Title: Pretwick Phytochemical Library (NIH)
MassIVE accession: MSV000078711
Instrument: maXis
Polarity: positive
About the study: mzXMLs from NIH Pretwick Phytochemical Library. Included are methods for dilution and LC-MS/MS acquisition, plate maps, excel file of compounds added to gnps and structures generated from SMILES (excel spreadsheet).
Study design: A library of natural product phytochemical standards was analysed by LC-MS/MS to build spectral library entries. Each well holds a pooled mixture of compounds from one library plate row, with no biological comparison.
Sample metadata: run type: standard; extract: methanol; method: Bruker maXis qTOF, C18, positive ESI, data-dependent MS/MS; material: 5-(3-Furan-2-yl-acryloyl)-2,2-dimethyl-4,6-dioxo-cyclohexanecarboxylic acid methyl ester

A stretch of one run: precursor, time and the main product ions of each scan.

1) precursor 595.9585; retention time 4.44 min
x 411.0069 intensity 46
x 406.1073 intensity 100
x 390.0605 intensity 44
x 297.1621 intensity 45
x 234.1162 intensity 56
x 221.0419 intensity 97
x 191.0328 intensity 44
x 173.0606 intensity 45
x 134.0302 intensity 44
x 124.0841 intensity 49

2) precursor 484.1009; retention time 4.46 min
x 224.0314 intensity 8
x 222.0466 intensity 14
x 221.0447 intensity 100
x 209.0057 intensity 4
x 207.0238 intensity 6
x 206.0206 intensity 45
x 191.0702 intensity 12
x 190.9974 intensity 39
x 189.0552 intensity 5
x 133.0659 intensity 6

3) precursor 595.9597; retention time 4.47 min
x 382.4236 intensity 40
x 363.0788 intensity 33
x 289.8997 intensity 34
x 282.1350 intensity 32
x 247.8288 intensity 40
x 233.1114 intensity 34
x 224.0412 intensity 34
x 221.0438 intensity 100
x 191.0069 intensity 39
x 187.0352 intensity 34

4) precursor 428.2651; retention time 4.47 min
x 253.1994 intensity 83
x 233.1611 intensity 96
x 149.1332 intensity 90
x 133.0666 intensity 94
x 131.0973 intensity 96
x 129.1043 intensity 79
x 124.1130 intensity 92
x 113.1159 intensity 100
x 98.0933 intensity 88
x 97.0278 intensity 85

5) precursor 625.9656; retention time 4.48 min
x 439.4517 intensity 27
x 224.0739 intensity 25
x 221.0444 intensity 100
x 220.0401 intensity 35
x 206.0235 intensity 45
x 203.0695 intensity 31
x 162.0340 intensity 24
x 136.9794 intensity 28
x 118.8987 intensity 26
x 116.0235 intensity 24

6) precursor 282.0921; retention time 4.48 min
x 267.1278 intensity 13
x 266.1150 intensity 100
x 251.0947 intensity 15
x 240.1351 intensity 10
x 239.1677 intensity 16
x 181.0845 intensity 13
x 172.0490 intensity 13
x 166.9216 intensity 11
x 164.9400 intensity 11
x 95.0890 intensity 11

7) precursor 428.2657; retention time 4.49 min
x 274.9969 intensity 64
x 253.1931 intensity 82
x 227.1263 intensity 61
x 213.1606 intensity 69
x 171.1131 intensity 61
x 159.1161 intensity 82
x 147.1161 intensity 66
x 133.0942 intensity 69
x 115.0334 intensity 66
x 112.1093 intensity 100

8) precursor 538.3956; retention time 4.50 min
x 434.2023 intensity 82
x 375.9786 intensity 85
x 345.9219 intensity 100
x 341.9431 intensity 78
x 320.9134 intensity 73
x 314.2317 intensity 76
x 304.1217 intensity 85
x 270.1177 intensity 78
x 152.0860 intensity 84
x 124.0775 intensity 89

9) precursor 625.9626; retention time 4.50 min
x 314.9556 intensity 39
x 246.1042 intensity 93
x 225.0699 intensity 41
x 223.0680 intensity 37
x 221.0406 intensity 100
x 206.0185 intensity 40
x 205.0179 intensity 40
x 176.1057 intensity 67
x 133.0275 intensity 40
x 128.1607 intensity 41

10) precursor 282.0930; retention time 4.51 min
x 268.1261 intensity 10
x 267.1168 intensity 19
x 266.1174 intensity 100
x 264.1345 intensity 11
x 249.1108 intensity 10
x 240.1351 intensity 9
x 221.1076 intensity 11
x 183.1121 intensity 12
x 170.9568 intensity 13
x 141.0670 intensity 10

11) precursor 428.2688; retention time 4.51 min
x 410.3320 intensity 89
x 293.1651 intensity 86
x 278.0149 intensity 98
x 222.9580 intensity 95
x 175.0430 intensity 95
x 158.0209 intensity 82
x 148.0778 intensity 81
x 129.1065 intensity 84
x 126.8954 intensity 91
x 121.1027 intensity 100

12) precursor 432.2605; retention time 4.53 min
x 415.3315 intensity 60
x 414.3350 intensity 56
x 251.8491 intensity 25
x 233.0852 intensity 26
x 171.1157 intensity 29
x 147.1124 intensity 46
x 135.1177 intensity 25
x 119.0840 intensity 45
x 114.0895 intensity 100
x 112.1137 intensity 24

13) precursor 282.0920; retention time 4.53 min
x 268.1230 intensity 26
x 267.1194 intensity 29
x 266.1170 intensity 100
x 264.1397 intensity 34
x 251.0949 intensity 22
x 249.1151 intensity 23
x 209.1179 intensity 26
x 201.9028 intensity 30
x 170.9830 intensity 24
x 110.9777 intensity 22

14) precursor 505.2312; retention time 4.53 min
x 505.2259 intensity 100
x 503.4426 intensity 69
x 503.3105 intensity 84
x 469.1454 intensity 60
x 342.9044 intensity 73
x 339.1520 intensity 80
x 326.8699 intensity 69
x 302.2165 intensity 73
x 241.0675 intensity 60
x 230.0959 intensity 93

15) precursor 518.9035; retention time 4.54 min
x 460.7688 intensity 46
x 395.4816 intensity 100
x 373.1208 intensity 41
x 370.3581 intensity 38
x 320.0798 intensity 51
x 281.0830 intensity 50
x 246.9274 intensity 37
x 227.1320 intensity 54
x 209.0431 intensity 37
x 129.0568 intensity 42

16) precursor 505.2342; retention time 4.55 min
x 485.6997 intensity 100
x 422.3125 intensity 90
x 374.8566 intensity 73
x 316.3946 intensity 85
x 304.9872 intensity 73
x 268.9579 intensity 83
x 265.1754 intensity 81
x 249.9828 intensity 73
x 196.7693 intensity 96
x 123.0665 intensity 79

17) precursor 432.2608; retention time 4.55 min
x 415.3416 intensity 86
x 414.3324 intensity 100
x 304.1349 intensity 54
x 175.1156 intensity 98
x 133.1011 intensity 96
x 130.1171 intensity 54
x 114.0867 intensity 72
x 113.1144 intensity 99
x 109.1029 intensity 55
x 98.0928 intensity 54

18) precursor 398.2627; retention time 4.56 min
x 367.1097 intensity 79
x 366.0999 intensity 100
x 337.0881 intensity 83
x 329.2417 intensity 77
x 285.1852 intensity 100
x 259.1240 intensity 96
x 204.9628 intensity 60
x 183.1068 intensity 96
x 150.0192 intensity 88
x 98.0952 intensity 100

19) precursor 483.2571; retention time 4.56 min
x 415.1045 intensity 29
x 330.8651 intensity 27
x 315.0508 intensity 28
x 221.0412 intensity 59
x 209.0057 intensity 29
x 206.0210 intensity 100
x 191.0384 intensity 30
x 190.9908 intensity 34
x 171.2199 intensity 37
x 117.0936 intensity 29

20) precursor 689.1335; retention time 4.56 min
x 442.0381 intensity 13
x 358.1092 intensity 12
x 232.8969 intensity 13
x 221.0940 intensity 33
x 220.9391 intensity 14
x 220.0980 intensity 100
x 212.8440 intensity 13
x 185.1024 intensity 16
x 172.8566 intensity 18
x 106.0378 intensity 12

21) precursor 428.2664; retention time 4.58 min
x 399.3406 intensity 36
x 230.1623 intensity 24
x 149.0603 intensity 23
x 147.1145 intensity 37
x 131.0813 intensity 31
x 121.1028 intensity 26
x 118.0409 intensity 24
x 113.1189 intensity 25
x 112.1126 intensity 100
x 98.0974 intensity 97

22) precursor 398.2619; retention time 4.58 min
x 383.3230 intensity 75
x 353.1550 intensity 61
x 306.0724 intensity 58
x 278.8946 intensity 65
x 263.0826 intensity 63
x 245.1074 intensity 63
x 211.0910 intensity 68
x 205.0539 intensity 100
x 199.1550 intensity 58
x 182.9506 intensity 61

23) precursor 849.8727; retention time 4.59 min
x 808.0007 intensity 100
x 617.7405 intensity 41
x 530.7795 intensity 45
x 523.9515 intensity 46
x 436.9270 intensity 40
x 428.3417 intensity 52
x 411.9395 intensity 42
x 360.9166 intensity 39
x 326.9309 intensity 49
x 304.2055 intensity 44

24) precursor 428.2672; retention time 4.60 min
x 411.8831 intensity 33
x 399.3395 intensity 33
x 398.3405 intensity 86
x 271.2007 intensity 43
x 253.1931 intensity 33
x 171.1138 intensity 36
x 159.1149 intensity 51
x 112.1118 intensity 100
x 109.1031 intensity 69
x 98.0969 intensity 46

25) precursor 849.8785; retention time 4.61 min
x 808.0063 intensity 100
x 682.2460 intensity 46
x 675.9499 intensity 69
x 674.7707 intensity 47
x 563.9747 intensity 44
x 371.1436 intensity 46
x 294.1372 intensity 47
x 267.1917 intensity 48
x 221.1520 intensity 48
x 136.0029 intensity 48

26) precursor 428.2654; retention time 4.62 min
x 306.9017 intensity 55
x 253.1994 intensity 90
x 203.1433 intensity 62
x 181.1059 intensity 62
x 165.1496 intensity 55
x 157.1030 intensity 87
x 135.1408 intensity 66
x 121.1015 intensity 78
x 112.1127 intensity 62
x 98.0972 intensity 100

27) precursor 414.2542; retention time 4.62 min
x 398.3331 intensity 60
x 396.3221 intensity 83
x 320.9348 intensity 40
x 253.1950 intensity 78
x 175.1131 intensity 62
x 157.1048 intensity 46
x 145.1188 intensity 43
x 133.1011 intensity 72
x 133.0437 intensity 39
x 98.0985 intensity 100

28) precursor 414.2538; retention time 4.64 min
x 396.3222 intensity 40
x 271.2063 intensity 38
x 254.1970 intensity 52
x 253.1936 intensity 100
x 197.1281 intensity 33
x 175.1105 intensity 40
x 157.1003 intensity 44
x 147.1166 intensity 37
x 145.1011 intensity 33
x 133.1035 intensity 70

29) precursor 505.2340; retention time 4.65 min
x 503.3411 intensity 100
x 502.8889 intensity 45
x 420.2251 intensity 33
x 370.1857 intensity 44
x 280.9095 intensity 33
x 269.0590 intensity 37
x 250.1873 intensity 33
x 244.8738 intensity 40
x 236.9109 intensity 43
x 222.8987 intensity 47

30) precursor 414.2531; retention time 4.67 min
x 398.3349 intensity 64
x 396.3239 intensity 60
x 271.2035 intensity 68
x 253.1918 intensity 66
x 163.1099 intensity 40
x 157.1004 intensity 100
x 143.0762 intensity 43
x 142.1256 intensity 41
x 133.0987 intensity 78
x 126.1161 intensity 43

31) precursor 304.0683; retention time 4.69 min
x 288.0964 intensity 100
x 284.8022 intensity 86
x 208.0745 intensity 35
x 201.0723 intensity 40
x 164.0313 intensity 41
x 158.1862 intensity 5
x 157.1042 intensity 43
x 154.9390 intensity 43

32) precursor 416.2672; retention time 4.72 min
x 396.1430 intensity 51
x 365.0764 intensity 44
x 212.0087 intensity 51
x 211.1461 intensity 57
x 201.1655 intensity 54
x 175.1116 intensity 43
x 171.1158 intensity 100
x 158.1137 intensity 46
x 157.1018 intensity 44
x 98.0949 intensity 56

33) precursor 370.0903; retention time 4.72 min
x 287.9007 intensity 49
x 284.0371 intensity 48
x 269.2061 intensity 57
x 215.0390 intensity 58
x 192.1005 intensity 100
x 181.0578 intensity 48
x 176.0689 intensity 52
x 165.0909 intensity 72
x 152.0101 intensity 55
x 151.0775 intensity 93

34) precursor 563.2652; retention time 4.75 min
x 440.9091 intensity 80
x 343.9076 intensity 77
x 285.1416 intensity 100
x 261.1463 intensity 77
x 250.1851 intensity 82
x 211.9333 intensity 77
x 206.0812 intensity 82
x 198.1201 intensity 78
x 128.9551 intensity 82
x 108.9720 intensity 82

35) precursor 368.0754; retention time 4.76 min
x 354.1235 intensity 14
x 353.1206 intensity 38
x 352.1181 intensity 100
x 336.0846 intensity 27
x 324.1217 intensity 22
x 323.1129 intensity 19
x 322.1073 intensity 30
x 310.1080 intensity 18
x 308.0897 intensity 25
x 280.0977 intensity 14

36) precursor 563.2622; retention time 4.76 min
x 561.3124 intensity 100
x 560.2756 intensity 85
x 430.1645 intensity 75
x 393.1303 intensity 74
x 339.2877 intensity 75
x 280.0730 intensity 72
x 250.1788 intensity 100
x 182.1521 intensity 66
x 149.0191 intensity 83
x 139.1096 intensity 89

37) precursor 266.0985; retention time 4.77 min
x 232.0624 intensity 86
x 223.0979 intensity 74
x 208.0286 intensity 100
x 206.0413 intensity 70
x 201.0303 intensity 84
x 200.0311 intensity 89
x 197.9660 intensity 70
x 194.0347 intensity 77
x 182.0258 intensity 91
x 112.9953 intensity 89

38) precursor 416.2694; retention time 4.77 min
x 414.2332 intensity 70
x 399.3435 intensity 55
x 398.3425 intensity 100
x 352.1125 intensity 49
x 215.1645 intensity 71
x 213.1636 intensity 51
x 165.0014 intensity 45
x 145.1021 intensity 56
x 123.1129 intensity 51
x 95.0871 intensity 51

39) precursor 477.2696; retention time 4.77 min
x 432.2060 intensity 28
x 393.0475 intensity 28
x 388.8998 intensity 33
x 388.1505 intensity 32
x 330.8616 intensity 29
x 322.1733 intensity 28
x 251.1835 intensity 30
x 250.1774 intensity 100
x 211.0969 intensity 38
x 142.0308 intensity 28

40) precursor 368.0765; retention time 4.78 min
x 353.1233 intensity 38
x 352.1172 intensity 100
x 337.0932 intensity 11
x 336.0873 intensity 12
x 324.1220 intensity 22
x 323.1120 intensity 13
x 322.1065 intensity 31
x 308.0925 intensity 14
x 306.0755 intensity 14
x 294.1128 intensity 11

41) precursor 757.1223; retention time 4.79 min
x 579.7040 intensity 12
x 408.1397 intensity 24
x 392.1435 intensity 10
x 391.1302 intensity 31
x 390.1306 intensity 100
x 304.1780 intensity 8
x 299.9305 intensity 8
x 224.2409 intensity 8
x 181.9614 intensity 8
x 107.9647 intensity 15

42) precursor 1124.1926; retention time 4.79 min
x 408.1406 intensity 12
x 391.1325 intensity 13
x 390.1317 intensity 100

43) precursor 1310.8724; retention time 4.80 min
x 944.9864 intensity 26
x 943.9882 intensity 54
x 410.0637 intensity 28
x 408.1451 intensity 46
x 391.1296 intensity 68
x 390.1285 intensity 100
x 368.0179 intensity 24
x 325.1986 intensity 25
x 216.9138 intensity 24
x 205.0426 intensity 23

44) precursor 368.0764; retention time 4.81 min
x 353.1220 intensity 30
x 352.1175 intensity 100
x 337.0916 intensity 9
x 336.0860 intensity 12
x 324.1215 intensity 25
x 322.1058 intensity 32
x 321.0973 intensity 9
x 310.1052 intensity 9
x 308.0917 intensity 13
x 294.1123 intensity 10

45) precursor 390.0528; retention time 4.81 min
x 345.1673 intensity 41
x 277.0933 intensity 37
x 255.0269 intensity 53
x 161.0197 intensity 57
x 149.0232 intensity 100
x 116.0236 intensity 42

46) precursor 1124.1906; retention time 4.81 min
x 579.6859 intensity 4
x 409.1354 intensity 5
x 408.1416 intensity 16
x 392.1338 intensity 4
x 391.1343 intensity 31
x 390.1299 intensity 100

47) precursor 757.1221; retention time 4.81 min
x 580.7117 intensity 9
x 580.1985 intensity 10
x 408.1409 intensity 13
x 406.3522 intensity 10
x 399.9388 intensity 8
x 391.1308 intensity 33
x 390.1289 intensity 100
x 387.1669 intensity 9
x 368.1477 intensity 9
x 308.0429 intensity 9

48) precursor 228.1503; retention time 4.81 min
x 184.9697 intensity 28
x 181.0765 intensity 39
x 171.0793 intensity 49
x 147.1132 intensity 37
x 133.0978 intensity 52
x 128.9664 intensity 28
x 109.1009 intensity 100
x 107.0845 intensity 48
x 97.0945 intensity 50
x 95.0851 intensity 38

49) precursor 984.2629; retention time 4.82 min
x 739.7810 intensity 7
x 549.0687 intensity 6
x 392.1326 intensity 8
x 390.1313 intensity 35
x 390.0938 intensity 6
x 358.9722 intensity 7
x 251.1854 intensity 17
x 250.1769 intensity 100
x 229.8545 intensity 8
x 203.2058 intensity 7

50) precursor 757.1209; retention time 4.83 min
x 608.0349 intensity 34
x 607.3529 intensity 38
x 544.0392 intensity 34
x 499.1027 intensity 29
x 408.1415 intensity 83
x 391.1337 intensity 88
x 390.1279 intensity 100
x 373.1017 intensity 30
x 368.1363 intensity 28
x 275.0688 intensity 42

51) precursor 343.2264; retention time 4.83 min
x 242.2494 intensity 7
x 241.2349 intensity 10
x 241.0830 intensity 8
x 240.2283 intensity 100
x 203.9611 intensity 9
x 189.0165 intensity 10
x 183.1742 intensity 16
x 167.0683 intensity 7
x 128.1045 intensity 9
x 96.0872 intensity 11

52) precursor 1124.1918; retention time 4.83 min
x 943.6592 intensity 7
x 705.7388 intensity 7
x 437.1977 intensity 7
x 408.1808 intensity 7
x 408.1407 intensity 19
x 392.1333 intensity 6
x 391.1299 intensity 34
x 390.1312 intensity 100
x 275.0649 intensity 8
x 250.1794 intensity 10

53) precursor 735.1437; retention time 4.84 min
x 451.1351 intensity 5
x 370.1509 intensity 7
x 369.3133 intensity 5
x 369.1497 intensity 12
x 368.1467 intensity 100
x 366.2851 intensity 5
x 353.1207 intensity 12
x 352.1220 intensity 9
x 336.8982 intensity 5
x 206.9192 intensity 5

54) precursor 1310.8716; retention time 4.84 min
x 989.7302 intensity 14
x 946.0145 intensity 16
x 944.0022 intensity 13
x 887.8843 intensity 13
x 655.9977 intensity 16
x 546.9257 intensity 13
x 411.1525 intensity 12
x 408.1408 intensity 18
x 393.1382 intensity 13
x 390.1300 intensity 100

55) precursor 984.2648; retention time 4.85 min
x 836.9893 intensity 17
x 749.7094 intensity 17
x 421.9160 intensity 18
x 375.1843 intensity 17
x 275.0682 intensity 33
x 253.0824 intensity 18
x 251.1766 intensity 17
x 250.1761 intensity 100
x 174.1333 intensity 21
x 141.0033 intensity 16

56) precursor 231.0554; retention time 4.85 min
x 185.0954 intensity 56
x 170.0726 intensity 100
x 169.0645 intensity 25
x 155.0846 intensity 23
x 154.0780 intensity 49
x 153.0695 intensity 74
x 152.0629 intensity 41
x 142.0769 intensity 25
x 141.0699 intensity 35
x 115.0545 intensity 27

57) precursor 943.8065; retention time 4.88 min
x 664.0251 intensity 42
x 657.0994 intensity 57
x 501.1591 intensity 40
x 469.1974 intensity 54
x 424.1552 intensity 50
x 275.0627 intensity 100
x 253.0888 intensity 42
x 219.0853 intensity 45
x 185.0835 intensity 42
x 183.1985 intensity 54

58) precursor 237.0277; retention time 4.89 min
x 209.0374 intensity 21
x 208.0344 intensity 23
x 207.0284 intensity 100
x 189.0549 intensity 25
x 189.0151 intensity 79
x 163.0287 intensity 23
x 161.0224 intensity 42
x 147.0463 intensity 22
x 131.0501 intensity 28
x 109.9757 intensity 24

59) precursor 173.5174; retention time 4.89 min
x 171.0794 intensity 38
x 169.0668 intensity 33
x 158.0719 intensity 100
x 153.0704 intensity 41
x 140.9490 intensity 31
x 129.0697 intensity 29
x 128.0624 intensity 51
x 116.0601 intensity 27
x 115.0560 intensity 86
x 100.0206 intensity 33

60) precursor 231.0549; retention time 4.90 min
x 185.0962 intensity 40
x 170.0724 intensity 100
x 169.0647 intensity 36
x 158.0697 intensity 29
x 154.0773 intensity 50
x 153.0695 intensity 55
x 152.0619 intensity 37
x 142.0757 intensity 56
x 141.0688 intensity 48
x 115.0539 intensity 29

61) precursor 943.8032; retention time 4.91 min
x 584.9771 intensity 30
x 582.1310 intensity 28
x 560.9545 intensity 36
x 557.1335 intensity 34
x 470.9796 intensity 31
x 330.0948 intensity 32
x 275.0711 intensity 41
x 232.9882 intensity 44
x 227.8916 intensity 36
x 107.9689 intensity 100

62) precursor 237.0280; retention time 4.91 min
x 222.0500 intensity 18
x 207.0285 intensity 100
x 204.0396 intensity 19
x 194.9202 intensity 13
x 192.0127 intensity 13
x 191.0221 intensity 12
x 190.0247 intensity 14
x 189.0175 intensity 76
x 161.0222 intensity 29
x 133.0294 intensity 19

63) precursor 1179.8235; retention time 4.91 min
x 943.9775 intensity 37
x 801.5541 intensity 46
x 768.3793 intensity 39
x 699.2037 intensity 36
x 485.0687 intensity 40
x 296.1787 intensity 37
x 276.0642 intensity 40
x 260.0584 intensity 50
x 259.0565 intensity 100
x 94.9397 intensity 35

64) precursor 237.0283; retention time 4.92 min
x 207.0305 intensity 71
x 204.0377 intensity 32
x 191.1431 intensity 20
x 191.0726 intensity 18
x 189.0163 intensity 100
x 186.0270 intensity 18
x 164.1181 intensity 22
x 161.0223 intensity 30
x 134.0380 intensity 18
x 133.0306 intensity 32

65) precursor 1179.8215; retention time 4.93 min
x 943.9935 intensity 46
x 717.1895 intensity 26
x 657.9518 intensity 25
x 516.8606 intensity 26
x 498.6718 intensity 25
x 324.9551 intensity 26
x 259.0561 intensity 100
x 226.9522 intensity 24
x 217.8528 intensity 25
x 216.1700 intensity 32

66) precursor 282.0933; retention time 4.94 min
x 267.1221 intensity 30
x 266.1179 intensity 100
x 264.1536 intensity 24
x 250.1120 intensity 15
x 249.1239 intensity 17
x 243.9624 intensity 17
x 227.0841 intensity 16
x 224.0801 intensity 16
x 221.0783 intensity 18
x 203.0839 intensity 17

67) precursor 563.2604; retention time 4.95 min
x 561.3656 intensity 100
x 542.9681 intensity 55
x 424.4832 intensity 47
x 342.2343 intensity 44
x 336.2083 intensity 45
x 284.9569 intensity 53
x 273.1685 intensity 44
x 204.9230 intensity 55
x 185.9184 intensity 61
x 133.9751 intensity 52

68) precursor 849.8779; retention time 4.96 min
x 807.9943 intensity 100
x 675.9816 intensity 37
x 482.8839 intensity 48
x 481.8174 intensity 64
x 480.8349 intensity 39
x 407.1432 intensity 44
x 403.9569 intensity 48
x 379.8712 intensity 38
x 163.1126 intensity 40
x 135.0060 intensity 57

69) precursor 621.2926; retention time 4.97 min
x 619.4098 intensity 62
x 598.2360 intensity 89
x 480.2115 intensity 100
x 451.1187 intensity 82
x 446.1068 intensity 80
x 438.8227 intensity 64
x 340.8075 intensity 59
x 305.1545 intensity 68
x 212.0785 intensity 62
x 170.9989 intensity 62

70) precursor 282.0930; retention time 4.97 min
x 279.1881 intensity 61
x 266.1139 intensity 100
x 259.0667 intensity 52
x 255.0622 intensity 62
x 249.1186 intensity 96
x 220.1089 intensity 62
x 175.0117 intensity 45
x 168.9801 intensity 49
x 164.9173 intensity 79
x 152.0691 intensity 56

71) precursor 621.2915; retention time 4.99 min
x 609.6075 intensity 100
x 609.3275 intensity 85
x 541.4069 intensity 88
x 476.0907 intensity 94
x 453.4682 intensity 83
x 374.8421 intensity 79
x 317.0045 intensity 88
x 191.1049 intensity 90
x 189.0470 intensity 81
x 157.0946 intensity 98

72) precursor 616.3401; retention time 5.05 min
x 583.3231 intensity 54
x 520.8141 intensity 56
x 485.8227 intensity 52
x 467.1526 intensity 56
x 457.2477 intensity 100
x 343.1041 intensity 62
x 301.1662 intensity 76
x 298.9598 intensity 63
x 135.0023 intensity 70
x 128.9960 intensity 81

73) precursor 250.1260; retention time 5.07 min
x 248.0862 intensity 33
x 224.1369 intensity 47
x 224.0952 intensity 46
x 196.0590 intensity 83
x 178.0542 intensity 100
x 165.0885 intensity 43
x 163.8176 intensity 58
x 150.0552 intensity 49
x 132.0426 intensity 50
x 105.0382 intensity 69

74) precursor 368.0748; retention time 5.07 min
x 353.1290 intensity 38
x 353.1034 intensity 49
x 352.1173 intensity 100
x 337.1324 intensity 39
x 337.0896 intensity 37
x 324.1170 intensity 41
x 310.1042 intensity 43
x 295.1318 intensity 37
x 293.1283 intensity 58
x 185.1325 intensity 37

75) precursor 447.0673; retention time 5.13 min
x 397.1270 intensity 53
x 222.0756 intensity 100
x 211.0894 intensity 82
x 198.0795 intensity 98
x 195.0956 intensity 85
x 183.0842 intensity 99
x 177.0539 intensity 79
x 169.0761 intensity 57
x 168.0826 intensity 53
x 154.0631 intensity 79

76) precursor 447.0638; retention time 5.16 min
x 239.0812 intensity 41
x 222.0795 intensity 98
x 212.0898 intensity 21
x 211.0858 intensity 100
x 198.0771 intensity 20
x 193.0762 intensity 32
x 177.0550 intensity 37
x 169.0770 intensity 54
x 168.0829 intensity 25
x 154.0651 intensity 54

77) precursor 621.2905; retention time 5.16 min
x 619.3967 intensity 100
x 543.1732 intensity 46
x 477.3643 intensity 47
x 452.7866 intensity 58
x 394.2332 intensity 53
x 389.1404 intensity 49
x 385.0252 intensity 57
x 300.0590 intensity 49
x 279.0323 intensity 44
x 169.1875 intensity 44

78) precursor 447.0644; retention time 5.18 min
x 239.0805 intensity 28
x 223.0794 intensity 29
x 222.0790 intensity 100
x 212.0916 intensity 25
x 211.0869 intensity 52
x 193.0762 intensity 30
x 177.0538 intensity 37
x 170.0584 intensity 25
x 169.0774 intensity 32
x 154.0646 intensity 92

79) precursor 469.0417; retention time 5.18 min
x 326.0605 intensity 100
x 286.0305 intensity 38
x 268.0392 intensity 52
x 258.0912 intensity 55
x 207.0144 intensity 47
x 182.0399 intensity 44
x 176.0959 intensity 59
x 171.0955 intensity 58
x 125.0598 intensity 47
x 114.9482 intensity 52

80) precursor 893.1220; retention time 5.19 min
x 416.1311 intensity 40
x 415.1291 intensity 97
x 397.1064 intensity 28
x 240.0902 intensity 24
x 239.0816 intensity 100
x 223.0808 intensity 30
x 222.0777 intensity 53
x 211.0825 intensity 36
x 177.0514 intensity 42
x 105.0486 intensity 24

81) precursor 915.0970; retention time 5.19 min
x 470.1366 intensity 24
x 469.1351 intensity 100
x 434.2621 intensity 11
x 432.3812 intensity 11
x 409.9401 intensity 11
x 327.0654 intensity 11
x 326.0640 intensity 30
x 165.9184 intensity 13
x 132.0635 intensity 11
x 127.0865 intensity 12

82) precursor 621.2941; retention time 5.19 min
x 619.4022 intensity 100
x 565.1282 intensity 21
x 537.0680 intensity 22
x 469.1353 intensity 23
x 398.2425 intensity 22
x 312.2534 intensity 23
x 290.0295 intensity 24
x 198.0675 intensity 20
x 174.0787 intensity 21
x 158.0091 intensity 24

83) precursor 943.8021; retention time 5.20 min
x 870.3383 intensity 49
x 550.9095 intensity 53
x 470.1332 intensity 81
x 469.1437 intensity 100
x 442.4832 intensity 59
x 399.1922 intensity 53
x 396.1838 intensity 49
x 239.0852 intensity 54
x 214.0858 intensity 49
x 137.0614 intensity 49

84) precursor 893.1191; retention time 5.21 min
x 699.8004 intensity 33
x 537.1140 intensity 33
x 470.1497 intensity 39
x 415.1245 intensity 100
x 398.1253 intensity 39
x 239.0834 intensity 54
x 223.0778 intensity 34
x 222.0758 intensity 63
x 221.0463 intensity 34
x 199.0855 intensity 32

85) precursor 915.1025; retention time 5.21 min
x 684.4648 intensity 33
x 594.9899 intensity 25
x 548.0078 intensity 25
x 545.8528 intensity 24
x 471.1321 intensity 25
x 470.1381 intensity 39
x 469.1382 intensity 100
x 424.8207 intensity 27
x 417.1521 intensity 22
x 398.1154 intensity 22

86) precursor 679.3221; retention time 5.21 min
x 640.0968 intensity 75
x 553.0229 intensity 79
x 504.3333 intensity 74
x 475.1450 intensity 72
x 412.9111 intensity 68
x 342.0622 intensity 72
x 332.1418 intensity 100
x 282.1393 intensity 83
x 278.9393 intensity 74
x 203.9874 intensity 68

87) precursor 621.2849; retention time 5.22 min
x 619.3871 intensity 97
x 573.1497 intensity 100
x 537.1417 intensity 80
x 510.1468 intensity 52
x 458.1681 intensity 54
x 330.9641 intensity 66
x 292.9045 intensity 54
x 290.2058 intensity 64
x 273.8967 intensity 62
x 230.9640 intensity 51

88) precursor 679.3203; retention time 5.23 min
x 555.1498 intensity 85
x 422.8214 intensity 71
x 387.0587 intensity 87
x 346.0417 intensity 67
x 329.1093 intensity 74
x 311.0308 intensity 100
x 305.1169 intensity 69
x 259.0545 intensity 66
x 121.0288 intensity 90
x 107.9692 intensity 75

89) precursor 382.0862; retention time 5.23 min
x 367.1425 intensity 33
x 366.1364 intensity 100
x 337.1112 intensity 26
x 334.1077 intensity 24
x 322.1445 intensity 24
x 322.1066 intensity 28
x 309.1033 intensity 24
x 292.0989 intensity 32
x 285.1997 intensity 27
x 200.0218 intensity 26

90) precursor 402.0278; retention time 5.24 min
x 388.1045 intensity 52
x 354.1349 intensity 52
x 352.1123 intensity 72
x 350.3123 intensity 49
x 350.1149 intensity 56
x 335.1227 intensity 54
x 325.1237 intensity 100
x 281.1841 intensity 57
x 208.0867 intensity 54
x 200.8445 intensity 54

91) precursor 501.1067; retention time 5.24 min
x 442.1192 intensity 32
x 283.9408 intensity 26
x 244.0999 intensity 23
x 239.0800 intensity 100
x 214.0804 intensity 44
x 194.0782 intensity 26
x 169.0756 intensity 52
x 158.9286 intensity 24
x 143.0697 intensity 26
x 101.0406 intensity 26

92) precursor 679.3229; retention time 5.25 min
x 599.6013 intensity 91
x 598.1791 intensity 80
x 463.9459 intensity 80
x 437.1994 intensity 87
x 336.2203 intensity 100
x 222.9204 intensity 74
x 193.0525 intensity 85
x 183.0456 intensity 85
x 168.1356 intensity 100
x 129.0980 intensity 80

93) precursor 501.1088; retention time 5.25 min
x 436.2137 intensity 31
x 298.1223 intensity 28
x 243.1109 intensity 29
x 241.0959 intensity 44
x 239.0826 intensity 100
x 229.0947 intensity 51
x 200.0978 intensity 29
x 169.0753 intensity 70
x 160.0748 intensity 29
x 144.0811 intensity 44

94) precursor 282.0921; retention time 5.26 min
x 268.1241 intensity 30
x 266.1165 intensity 100
x 240.1269 intensity 27
x 198.1320 intensity 29
x 181.9648 intensity 30
x 143.0864 intensity 32
x 118.9361 intensity 29
x 109.0694 intensity 30
x 105.8907 intensity 32
x 105.1200 intensity 26

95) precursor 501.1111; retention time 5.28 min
x 310.9045 intensity 16
x 240.0880 intensity 16
x 239.0809 intensity 100
x 214.0807 intensity 27
x 193.0792 intensity 17
x 182.0856 intensity 20
x 169.0766 intensity 23
x 154.0652 intensity 22
x 144.0832 intensity 16
x 144.0593 intensity 16

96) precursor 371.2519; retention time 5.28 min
x 322.1138 intensity 15
x 293.2516 intensity 17
x 269.2887 intensity 19
x 269.2636 intensity 32
x 268.2618 intensity 100
x 256.1064 intensity 23
x 173.0667 intensity 15
x 168.9909 intensity 17
x 134.9980 intensity 19
x 95.9394 intensity 18

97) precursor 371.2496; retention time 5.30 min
x 339.0984 intensity 18
x 309.0930 intensity 20
x 305.2109 intensity 18
x 269.2640 intensity 32
x 268.2617 intensity 100
x 267.3165 intensity 17
x 251.1904 intensity 15
x 250.2104 intensity 16
x 226.9260 intensity 14
x 114.0135 intensity 19

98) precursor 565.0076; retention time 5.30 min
x 563.3835 intensity 100
x 436.9728 intensity 36
x 436.1015 intensity 33
x 424.0132 intensity 40
x 385.8539 intensity 33
x 269.3149 intensity 45
x 257.9922 intensity 40
x 250.1852 intensity 50
x 200.1429 intensity 45
x 156.9403 intensity 40

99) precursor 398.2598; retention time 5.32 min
x 381.3350 intensity 45
x 380.3848 intensity 38
x 380.3271 intensity 57
x 185.1276 intensity 40
x 165.0660 intensity 40
x 145.1040 intensity 61
x 141.0677 intensity 38
x 131.0956 intensity 36
x 123.8343 intensity 45
x 98.0968 intensity 100

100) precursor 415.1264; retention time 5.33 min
x 371.2258 intensity 7
x 283.0396 intensity 6
x 135.0807 intensity 13
x 133.0601 intensity 6
x 120.0878 intensity 8
x 119.0863 intensity 100
x 117.0717 intensity 7
x 112.1448 intensity 6
x 111.0432 intensity 7
x 107.0876 intensity 12
